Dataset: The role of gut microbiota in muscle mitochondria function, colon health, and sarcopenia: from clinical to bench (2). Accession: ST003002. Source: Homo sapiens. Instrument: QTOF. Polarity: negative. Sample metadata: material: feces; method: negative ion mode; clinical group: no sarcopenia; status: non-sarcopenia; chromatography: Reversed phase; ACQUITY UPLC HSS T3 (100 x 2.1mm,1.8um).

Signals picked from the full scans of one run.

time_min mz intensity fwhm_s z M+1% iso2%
8.66 565.333 4.4e2 3 - - -
8.66 255.821 3.5e2 18 - - -
8.66 204.970 3.4e2 3 - - -
8.68 385.237 4.6e2 2 - - -
8.69 255.232 8.6e2 3 - - -
8.69 768.861 3.7e2 56 - - -
8.69 448.232 3.3e2 2 - - -
8.69 537.254 7.3e2 4 - - -
8.69 60.988 3.3e2 17 - - -
8.70 770.860 2.6e2 9 - - -
8.71 313.237 3.1e2 5 - - -
8.72 983.989 3.7e2 44 - - -
8.72 101.925 3.3e2 12 - - -
8.73 257.818 2.5e2 6 - - -
8.74 146.966 1.2e3 80 - - -
8.74 197.906 5.7e2 36 - - -
8.76 507.313 3.5e2 13 - - -
8.76 138.019 3.0e2 7 - - -
8.76 210.949 2.5e2 3 - - -
8.77 409.343 4.0e2 2 - - -
8.79 347.259 5.1e2 4 - - -
8.79 495.367 5.8e2 4 - - -
8.79 471.323 4.7e2 3 - - -
8.79 498.342 2.7e2 2 - - -
8.80 478.292 4.1e2 2 - - -
8.81 479.336 4.8e2 22 - - -
8.81 513.324 4.7e2 7 - - -
8.84 537.322 4.9e2 17 - - -
8.84 160.936 3.6e2 18 - - -
8.86 247.170 1.2e3 3 - - -
8.87 141.016 8.6e2 53 - - -
8.87 448.282 5.1e2 4 - - -
8.88 373.274 7.4e2 3 - - -
8.88 218.876 2.9e2 7 - - -
8.89 535.308 8.7e2 7 1 43 -
8.91 212.910 3.5e2 7 - - -
8.92 355.263 6.1e2 20 - - -
8.94 455.245 3.6e2 3 - - -
8.94 219.845 2.7e2 4 - - -
8.94 211.000 2.7e2 4 - - -
8.95 204.970 3.2e2 7 - - -
8.95 770.861 3.0e2 7 - - -
8.97 473.361 4.2e2 2 - - -
8.99 241.180 9.6e2 7 - - -
9.01 295.226 3.6e2 2 - - -
9.02 243.195 2.7e2 2 - - -
9.07 269.211 5.9e2 5 - - -
9.08 479.334 3.4e2 4 - - -
9.08 500.913 3.1e2 17 - - -
9.09 293.211 4.2e2 6 - - -
9.10 429.296 8.6e2 6 - - -
9.12 455.315 6.4e2 4 - - -
9.12 466.293 2.9e2 4 - - -
9.13 433.248 4.1e2 2 - - -
9.13 460.266 5.9e2 4 - - -
9.13 471.276 4.6e2 3 - - -
9.13 160.935 3.2e2 4 - - -
9.14 457.292 5.1e2 4 - - -
9.15 226.978 3.1e2 6 - - -
9.18 204.971 3.2e2 7 - - -
9.18 119.947 2.8e2 6 - - -
9.18 101.002 3.5e2 7 - - -
9.21 612.893 3.0e2 3 - - -
9.21 211.000 2.8e2 4 - - -
9.23 201.905 4.5e2 43 - - -
9.23 255.196 5.6e2 8 - - -
9.25 333.218 9.1e2 4 - - -
9.25 335.218 3.4e2 3 - - -
9.26 103.977 8.5e2 45 - - -
9.26 313.238 5.7e2 3 - - -
9.26 138.891 3.1e2 3 - - -
9.27 433.247 6.1e2 4 - - -
9.27 536.130 4.1e2 2 - - -
9.27 154.948 2.9e2 3 - - -
9.28 560.192 1.0e3 2 1 48 -
9.28 435.310 9.1e2 5 - - -
9.28 773.568 9.0e2 3 1 48 -
9.28 471.277 4.0e2 5 - - -
9.28 557.199 3.5e2 2 - - -
9.28 460.267 1.2e3 5 1 34 -
9.28 101.925 3.9e2 27 - - -
9.28 538.127 3.3e2 3 - - -
9.28 160.936 3.1e2 4 - - -
9.30 457.292 7.2e2 6 - - -
9.33 285.242 3.9e2 2 - - -
9.33 201.025 3.3e2 3 - - -
9.34 568.359 7.1e2 4 - - -
9.34 544.315 3.5e2 3 - - -
9.35 571.334 8.2e2 4 - - -
9.35 626.274 4.6e2 5 - - -
9.37 375.218 4.3e2 3 - - -
9.38 269.212 8.0e2 4 - - -
9.38 535.307 5.8e2 12 - - -
9.39 101.002 4.1e2 18 - - -
9.42 201.025 3.6e2 4 - - -
9.43 433.293 3.8e2 2 - - -
9.45 249.962 2.6e2 3 - - -
9.46 351.253 5.4e2 3 - - -
9.46 243.195 4.5e2 4 - - -
9.48 225.926 4.0e2 22 - - -
9.48 245.894 3.7e2 11 - - -
9.51 226.977 3.4e2 12 - - -
9.52 141.017 8.0e2 24 - - -
9.52 59.015 4.4e2 22 - - -
9.52 249.962 3.3e2 3 - - -
9.53 485.325 5.3e2 3 - - -
9.53 277.217 4.7e2 3 - - -
9.54 237.185 4.9e2 3 - - -
9.56 526.373 5.5e2 8 - - -
9.56 463.377 3.5e2 5 - - -
9.58 255.197 3.8e2 4 - - -
9.59 213.186 1.1e3 22 - - -
9.61 269.210 3.8e2 3 - - -
9.62 201.906 5.5e2 24 - - -
9.66 227.202 4.6e2 13 - - -
9.67 249.962 3.0e2 6 - - -
9.67 253.793 2.9e2 6 - - -
9.68 499.343 1.0e3 3 - - -
9.69 500.912 4.5e2 13 - - -
9.72 875.637 4.6e2 2 - - -
9.72 82.954 3.3e2 6 - - -
9.73 212.910 5.4e2 59 - - -
9.73 469.330 5.4e2 2 - - -
9.73 537.322 5.0e2 8 - - -
9.73 162.913 4.2e2 5 - - -
9.74 463.181 7.7e2 5 1 37 -
9.74 575.137 5.5e2 3 - - -
9.74 535.308 5.2e2 9 - - -
9.74 297.152 3.9e2 4 - - -
9.75 199.850 5.3e2 5 - - -
9.75 101.925 4.5e2 20 - - -
9.75 216.880 4.4e2 3 - - -
9.75 507.311 4.1e2 3 - - -
9.75 214.859 3.8e2 2 - - -
9.76 217.853 7.4e2 3 - - -
9.76 311.168 3.3e2 3 - - -
9.77 433.247 6.6e2 5 - - -
9.77 515.206 5.3e2 4 - - -
9.77 457.291 4.2e2 6 - - -
9.77 445.170 3.6e2 3 - - -
9.77 113.926 3.5e2 4 - - -
9.77 97.931 7.0e2 18 - - -
9.77 973.417 3.9e2 4 - - -
9.81 154.943 4.1e2 4 - - -
9.82 236.816 3.6e2 7 - - -
9.83 153.868 9.4e2 18 - - -
9.83 357.216 7.5e2 5 - - -
9.84 462.096 4.4e2 4 - - -
9.84 162.913 3.6e2 2 - - -
9.84 439.175 3.1e2 4 - - -
9.85 599.523 4.1e2 2 - - -
9.85 460.099 4.0e2 4 - - -
9.85 83.931 3.9e2 12 - - -
9.85 359.214 3.3e2 4 - - -
9.88 381.260 7.1e2 5 - - -
9.91 82.954 2.9e2 2 - - -
9.92 323.235 8.6e2 3 - - -
9.92 347.279 6.8e2 3 - - -
9.93 747.553 8.3e2 2 1 43 -
9.93 411.249 4.8e2 3 - - -
9.93 983.989 3.5e2 42 - - -
9.95 435.309 3.6e2 8 - - -
9.97 59.015 4.4e2 10 - - -
9.98 311.168 3.8e2 4 - - -
9.99 389.267 5.8e2 3 - - -
9.99 141.016 3.9e2 6 - - -
9.99 612.893 3.2e2 14 - - -
10.03 227.201 4.9e2 20 - - -
10.04 980.011 3.6e2 17 - - -
10.06 433.331 4.9e2 6 - - -
10.07 496.326 2.9e2 5 - - -
10.09 265.147 9.8e2 8 - - -
10.09 382.221 6.6e2 4 - - -
10.10 379.246 5.2e2 3 - - -
10.12 213.186 9.4e2 3 - - -
10.12 983.988 2.9e2 6 - - -
10.16 271.227 8.1e2 3 - - -
10.16 236.816 2.5e2 3 - - -
10.19 251.200 5.1e2 3 - - -
10.21 114.990 3.7e2 4 - - -
10.22 199.850 3.2e2 6 - - -
10.26 201.906 4.3e2 34 - - -
10.26 507.313 2.7e2 4 - - -
10.27 197.962 5.5e2 107 - - -
10.29 786.837 2.4e2 2 - - -
10.34 96.959 3.5e2 4 - - -
10.34 236.816 3.1e2 8 - - -
10.35 114.990 2.9e2 6 - - -
10.38 360.238 4.2e2 3 - - -
10.39 335.217 4.3e2 2 - - -
10.39 413.290 3.8e2 2 - - -
10.40 403.284 1.0e3 3 - - -
10.40 389.245 5.2e2 3 - - -
10.40 466.279 4.6e2 2 - - -
10.41 612.893 3.3e2 14 - - -
10.42 156.945 2.4e2 3 - - -
10.43 983.989 3.5e2 17 - - -
10.47 255.791 5.8e2 29 - - -
10.50 212.910 4.3e2 47 - - -
10.52 101.925 3.3e2 8 - - -
